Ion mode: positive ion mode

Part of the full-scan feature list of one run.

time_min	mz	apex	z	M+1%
4.53	813.216	3.8e1	-	-
4.53	191.052	3.8e1	-	-
4.54	363.140	1.2e2	-	-
4.54	959.263	1.1e2	-	-
4.54	163.131	8.4e1	-	-
4.54	682.111	3.9e1	-	-
4.55	717.143	1.3e2	-	-
4.55	681.094	1.2e2	-	-
4.55	1067.195	1.0e2	-	-
4.55	694.126	9.5e1	-	-
4.55	528.057	9.5e1	-	-
4.55	1215.251	7.2e1	-	-
4.55	674.105	6.8e1	-	-
4.55	601.153	5.7e1	-	-
4.55	679.105	5.2e1	-	-
4.56	287.053	6.5e1	-	-
4.58	387.198	3.8e1	-	-
4.60	182.961	5.0e1	-	-
4.61	137.965	6.4e1	-	-
4.61	128.954	3.6e1	-	-
4.62	149.024	3.8e1	-	-
4.63	219.101	1.0e2	-	-
4.63	625.138	4.7e1	-	-
4.63	142.989	4.1e1	-	-
4.63	523.093	3.5e1	-	-
4.64	149.933	6.7e1	-	-
4.65	783.306	1.3e2	-	-
4.67	139.988	6.8e1	-	-
4.67	413.035	5.2e1	-	-
4.68	112.017	5.1e1	-	-
4.68	397.165	4.5e1	-	-
4.68	322.991	3.9e1	-	-
4.68	140.994	9.4e1	-	-
4.69	141.960	8.7e1	-	-
4.69	297.085	3.3e1	-	-
4.70	140.952	9.7e1	-	-
4.70	186.974	9.0e1	-	-
4.70	101.966	7.3e1	-	-
4.70	182.964	5.2e1	-	-
4.71	397.156	4.4e1	-	-
4.72	506.081	4.4e1	-	-
4.72	133.976	4.2e1	-	-
4.74	305.975	4.5e1	-	-
4.74	207.137	1.1e2	-	-
4.74	189.127	9.2e1	-	-
4.74	489.131	8.8e1	-	-
4.74	177.054	8.5e1	-	-
4.74	325.107	7.0e1	-	-
4.74	565.061	6.3e1	-	-
4.74	404.223	6.0e1	-	-
4.74	771.084	5.9e1	-	-
4.74	425.158	4.5e1	-	-
4.75	563.069	1.1e2	-	-
4.75	373.126	7.0e1	-	-
4.75	653.133	3.8e1	-	-
4.75	443.116	3.5e1	-	-
4.75	343.116	3.3e1	-	-
4.77	142.994	4.0e1	-	-
4.78	186.980	6.7e1	-	-
4.79	405.065	8.1e1	-	-
4.79	322.989	6.8e1	-	-
4.79	364.013	3.7e1	-	-
4.79	541.188	4.2e1	-	-
4.80	451.111	3.5e1	-	-
4.81	759.147	6.3e1	-	-
4.81	337.100	3.5e1	-	-
4.82	777.097	6.3e1	-	-
4.83	1145.201	1.2e2	-	-
4.83	426.157	1.0e2	-	-
4.83	743.092	9.5e1	-	-
4.83	439.029	9.1e1	-	-
4.83	803.119	8.6e1	1	53
4.83	798.125	7.7e1	1	70
4.83	447.091	7.7e1	-	-
4.83	467.046	7.4e1	-	-
4.83	317.048	5.4e1	-	-
4.83	335.058	5.4e1	-	-
4.83	907.105	5.2e1	-	-
4.83	466.047	3.9e1	-	-
4.84	789.115	1.2e2	-	-
4.84	356.069	1.1e2	-	-
4.84	527.099	9.6e1	-	-
4.84	809.082	9.4e1	-	-
4.84	687.172	8.0e1	-	-
4.84	619.077	7.6e1	-	-
4.84	601.059	7.4e1	-	-
4.84	769.081	7.2e1	-	-
4.84	1203.083	6.5e1	-	-
4.84	325.104	6.1e1	-	-
4.84	839.140	5.4e1	-	-
4.84	861.002	5.3e1	-	-
4.84	443.012	4.5e1	-	-
4.84	1045.190	4.4e1	-	-
4.84	745.144	4.0e1	-	-
4.84	709.109	3.9e1	-	-
4.84	902.054	3.7e1	-	-
4.85	715.027	1.3e2	-	-
4.85	398.023	1.2e2	-	-
4.85	357.077	1.2e2	-	-
4.85	1074.165	1.0e2	-	-
4.85	719.115	9.1e1	-	-
4.85	392.041	9.1e1	-	-
4.85	1416.245	9.0e1	-	-
4.85	749.094	8.4e1	-	-
4.85	663.116	8.3e1	1	60
4.85	1061.126	8.1e1	-	-
4.85	517.125	7.9e1	-	-
4.85	721.056	7.3e1	-	-
4.85	327.066	7.1e1	-	-
4.85	415.975	7.1e1	-	-
4.85	347.098	6.2e1	-	-
4.85	369.012	5.2e1	-	-
4.85	1474.166	5.1e1	1	134
4.85	223.061	5.1e1	-	-
4.85	1202.086	4.7e1	-	-
4.85	1477.144	4.5e1	-	-
4.85	839.156	4.4e1	-	-
4.85	1106.161	4.4e1	-	-
4.85	147.043	4.2e1	-	-
4.85	1049.697	3.8e1	-	-
4.85	229.973	3.8e1	-	-
4.85	634.109	3.8e1	-	-
4.85	369.105	3.6e1	-	-
4.85	524.027	3.4e1	-	-
4.85	766.103	9.3e1	-	-
4.85	315.132	8.8e1	-	-
4.85	1059.149	6.4e1	-	-
4.85	773.082	5.9e1	-	-
4.85	717.032	5.9e1	-	-
4.85	1055.124	4.7e1	-	-
4.85	149.022	3.6e1	-	-
4.86	477.031	7.4e1	-	-
4.86	431.016	3.6e1	-	-
4.87	389.135	8.0e1	-	-
4.87	384.182	6.6e1	-	-
4.87	251.186	5.7e1	-	-
4.87	469.175	5.0e1	-	-
4.87	465.048	4.4e1	-	-
4.89	140.953	4.4e1	-	-
4.89	273.166	3.7e1	-	-
4.90	561.159	1.0e2	1	36
4.90	169.975	3.6e1	-	-
4.90	147.046	3.4e1	-	-
4.91	1133.078	1.2e2	1	49
4.91	860.986	1.1e2	1	83
4.91	698.185	8.2e1	-	-
4.91	793.004	7.9e1	-	-
4.91	705.131	7.7e1	-	-
4.91	327.071	7.0e1	-	-
4.91	372.124	5.8e1	-	-
4.91	1131.095	5.3e1	-	-
4.91	347.093	4.8e1	-	-
4.91	402.999	4.5e1	-	-
4.91	753.070	4.5e1	-	-
4.91	1137.072	4.2e1	1	50
4.92	769.071	1.3e2	1	30
4.92	721.061	1.3e2	-	-
4.92	719.107	1.3e2	-	-
4.92	396.025	1.1e2	-	-
4.92	723.054	9.3e1	1	55
4.92	863.970	8.7e1	-	-
4.92	733.089	8.3e1	-	-
4.92	1135.092	8.1e1	-	-
4.92	207.476	7.3e1	-	-
4.92	866.965	6.4e1	-	-
4.92	858.977	6.3e1	1	74
4.92	468.960	6.1e1	-	-
4.92	305.025	5.7e1	-	-
4.92	933.172	5.3e1	-	-
4.92	865.960	5.2e1	-	-
4.92	466.962	5.1e1	-	-
4.92	465.970	4.7e1	-	-
4.92	462.965	4.4e1	-	-
4.92	785.063	4.2e1	-	-
4.92	728.079	3.9e1	-	-
4.92	750.096	3.9e1	-	-
4.92	421.995	3.3e1	-	-
4.93	355.061	1.1e2	-	-
4.93	431.026	1.1e2	-	-
4.93	721.050	1.0e2	-	-
4.93	751.081	5.2e1	-	-
4.93	692.193	5.1e1	-	-
4.93	871.323	4.5e1	-	-
4.93	390.000	3.3e1	-	-
4.95	746.113	7.6e1	-	-
4.96	279.960	6.8e1	-	-
4.96	161.956	3.9e1	-	-
4.96	615.123	6.1e1	-	-
4.96	617.118	3.7e1	-	-
4.97	141.962	8.9e1	-	-
4.97	177.053	6.8e1	-	-
4.98	137.963	4.2e1	-	-
4.99	229.138	4.8e1	-	-
5.00	539.234	4.7e1	-	-
5.00	623.140	3.5e1	-	-
5.01	186.978	8.0e1	-	-
5.01	139.989	6.1e1	-	-
5.02	140.994	9.3e1	-	-
5.03	563.067	8.9e1	1	26
5.04	355.115	1.1e2	-	-
5.06	537.114	7.5e1	-	-
5.06	182.963	5.9e1	-	-
5.07	408.990	9.7e1	-	-
5.07	617.122	4.7e1	-	-
5.07	410.984	4.1e1	-	-
5.07	317.049	3.3e1	-	-
5.07	615.121	9.6e1	-	-
5.07	559.197	8.1e1	-	-
5.07	139.988	7.0e1	-	-
5.07	335.057	6.8e1	-	-
5.07	541.191	6.3e1	-	-
5.07	231.048	3.4e1	-	-
5.08	539.226	5.5e1	-	-
5.10	140.952	9.6e1	-	-
5.10	350.116	9.5e1	-	-
5.12	393.066	4.9e1	-	-
5.13	158.963	8.8e1	-	-
5.14	147.935	7.3e1	-	-
5.15	651.262	5.4e1	-	-
5.15	601.268	3.3e1	-	-
5.16	186.973	9.2e1	-	-
5.18	158.962	9.7e1	-	-
5.18	149.024	4.8e1	-	-
5.19	141.959	7.6e1	-	-
5.19	292.012	4.5e1	-	-
5.20	142.992	4.5e1	-	-
5.22	617.263	4.4e1	-	-
5.23	747.322	7.1e1	1	43
5.24	536.022	5.7e1	-	-
5.25	520.023	1.3e2	-	-
5.25	522.022	8.7e1	-	-
5.25	128.951	3.5e1	-	-
5.26	335.059	9.7e1	-	-
5.26	481.189	9.0e1	1	33
5.26	339.072	7.2e1	-	-
5.26	488.126	5.0e1	-	-
5.26	397.007	3.4e1	-	-
5.27	783.308	1.0e2	-	-
5.27	799.301	7.8e1	1	39
5.27	539.103	7.7e1	-	-
5.27	317.049	4.3e1	-	-
5.27	162.989	4.2e1	-	-
5.27	265.058	3.8e1	-	-
5.28	455.188	4.4e1	-	-
5.28	185.112	4.1e1	-	-
5.28	231.052	3.4e1	-	-
5.29	463.173	4.5e1	-	-
5.29	408.988	3.4e1	-	-
5.30	839.330	4.8e1	-	-
5.31	538.106	3.7e1	-	-
5.36	615.129	7.0e1	-	-
5.36	541.186	3.4e1	-	-
5.38	297.087	3.4e1	-	-
5.39	159.063	5.2e1	-	-
5.41	141.958	6.7e1	-	-
5.44	178.990	6.1e1	-	-
5.44	114.959	5.1e1	-	-
5.44	459.285	4.3e1	-	-
5.45	186.978	9.6e1	-	-
5.45	871.318	5.7e1	1	50
5.45	177.055	5.4e1	-	-
5.45	147.936	7.5e1	-	-
5.45	142.991	4.9e1	-	-
5.46	207.139	5.2e1	-	-
5.50	149.933	6.7e1	-	-
5.51	297.077	3.7e1	-	-
5.52	186.974	1.0e2	-	-
5.52	142.988	5.1e1	-	-
5.53	140.994	1.1e2	-	-
5.53	457.204	7.8e1	-	-
5.57	140.990	1.1e2	-	-
5.57	114.961	4.5e1	-	-
5.61	601.264	9.8e1	-	-
5.62	133.932	3.8e1	-	-
5.63	207.155	1.1e2	-	-
5.63	229.141	1.0e2	-	-
5.63	207.015	4.4e1	-	-
5.64	141.958	7.7e1	-	-
5.64	177.054	5.9e1	-	-
5.64	119.961	3.3e1	-	-
5.65	142.992	4.4e1	-	-
5.66	551.124	9.9e1	-	-
5.66	373.045	6.1e1	-	-
5.67	777.323	4.4e1	-	-
5.67	615.130	5.7e1	-	-
5.67	526.216	5.4e1	-	-
5.67	621.295	4.8e1	-	-
5.67	553.125	3.5e1	-	-
5.68	649.286	8.4e1	1	39
5.68	697.274	6.7e1	-	-
5.68	133.975	5.8e1	-	-
5.68	119.957	4.2e1	-	-
5.68	309.225	3.7e1	-	-
5.70	147.935	7.5e1	-	-
5.70	457.204	6.7e1	-	-
5.70	207.149	3.3e1	-	-
5.72	541.189	5.9e1	-	-
5.72	182.963	5.8e1	-	-
5.74	177.054	5.4e1	-	-
5.75	116.962	3.4e1	-	-
5.76	140.994	8.7e1	-	-
5.76	114.958	4.4e1	-	-
5.77	479.071	6.2e1	-	-
5.78	191.141	5.9e1	-	-
5.78	317.050	3.9e1	-	-
5.78	479.063	3.3e1	-	-
5.78	439.190	5.2e1	-	-
5.80	154.967	7.7e1	-	-
5.80	171.149	6.1e1	-	-
5.82	192.050	6.8e1	-	-
5.83	297.083	3.9e1	-	-
5.85	140.952	1.1e2	-	-
5.85	679.259	4.3e1	-	-
5.88	116.968	3.8e1	-	-
5.90	513.049	9.4e1	1	24
5.90	408.989	5.2e1	-	-
5.90	335.061	4.4e1	-	-
5.90	317.054	3.9e1	-	-
5.91	1237.529	3.7e1	-	-
5.92	547.142	7.3e1	-	-
5.92	737.081	7.1e1	1	30
5.93	591.280	4.2e1	-	-
5.93	573.271	3.7e1	-	-
5.93	667.256	3.3e1	-	-
5.94	186.978	8.3e1	-	-
5.96	141.961	8.0e1	-	-
5.97	586.080	9.5e1	-	-
5.98	488.130	9.7e1	-	-
5.98	231.973	5.4e1	-	-
5.98	343.112	4.5e1	-	-
5.99	459.125	1.1e2	-	-
5.99	550.036	9.4e1	-	-
5.99	454.084	7.4e1	-	-
5.99	398.167	5.6e1	-	-
5.99	218.102	5.5e1	-	-
5.99	552.033	4.9e1	-	-
5.99	292.032	4.5e1	-	-
5.99	202.125	4.4e1	-	-
5.99	252.105	4.2e1	-	-
5.99	451.086	3.4e1	-	-
6.00	538.032	3.8e1	-	-
6.00	407.080	5.5e1	-	-
6.00	414.155	3.9e1	-	-
6.03	128.952	4.3e1	-	-
6.04	147.936	8.6e1	-	-
6.05	141.986	3.7e1	-	-
6.06	140.953	1.1e2	-	-
6.06	140.992	9.9e1	-	-
6.06	186.977	8.5e1	-	-
6.07	102.506	3.4e1	-	-
6.09	149.931	6.8e1	-	-
6.10	599.124	6.7e1	-	-
6.10	142.987	5.4e1	-	-
6.10	177.056	5.2e1	-	-
6.11	119.960	3.5e1	-	-
6.12	140.996	9.4e1	-	-
6.12	133.933	3.4e1	-	-
6.13	125.965	7.4e1	-	-
6.14	177.053	5.7e1	-	-
6.14	149.022	4.4e1	-	-
6.16	186.974	9.0e1	-	-
6.16	141.957	6.4e1	-	-
6.16	366.119	3.7e1	-	-
6.18	599.132	8.9e1	1	31
6.18	297.077	3.4e1	-	-
6.20	114.959	4.5e1	-	-
6.22	149.026	4.5e1	-	-
6.26	544.206	6.5e1	-	-
6.27	182.963	5.7e1	-	-
6.29	677.278	4.6e1	-	-
6.32	398.047	1.3e2	-	-
6.32	189.090	9.6e1	-	-
6.32	737.157	9.6e1	1	27
6.32	394.057	3.7e1	-	-
6.32	431.061	3.7e1	-	-
6.32	390.036	3.4e1	-	-
6.33	179.105	1.3e2	-	-
6.33	231.974	1.2e2	-	-
6.33	161.097	1.1e2	1	14
6.33	408.991	1.1e2	-	-
6.33	191.142	1.0e2	-	-
6.33	163.110	9.0e1	-	-
6.33	207.099	8.0e1	-	-
6.33	526.203	7.8e1	-	-
6.33	363.098	6.3e1	-	-
6.33	133.101	5.8e1	-	-
6.33	233.970	4.7e1	-	-
6.33	421.184	4.2e1	-	-
6.33	739.140	3.3e1	-	-
6.34	149.023	4.8e1	-	-
6.35	725.271	4.3e1	-	-
6.36	141.959	6.7e1	-	-
6.39	186.977	8.8e1	-	-
6.40	182.963	5.1e1	-	-
6.41	545.215	5.8e1	-	-
6.43	114.960	4.9e1	-	-
6.44	615.124	3.6e1	-	-
6.45	100.960	4.1e1	-	-
6.45	116.961	3.4e1	-	-
6.46	139.988	7.9e1	-	-
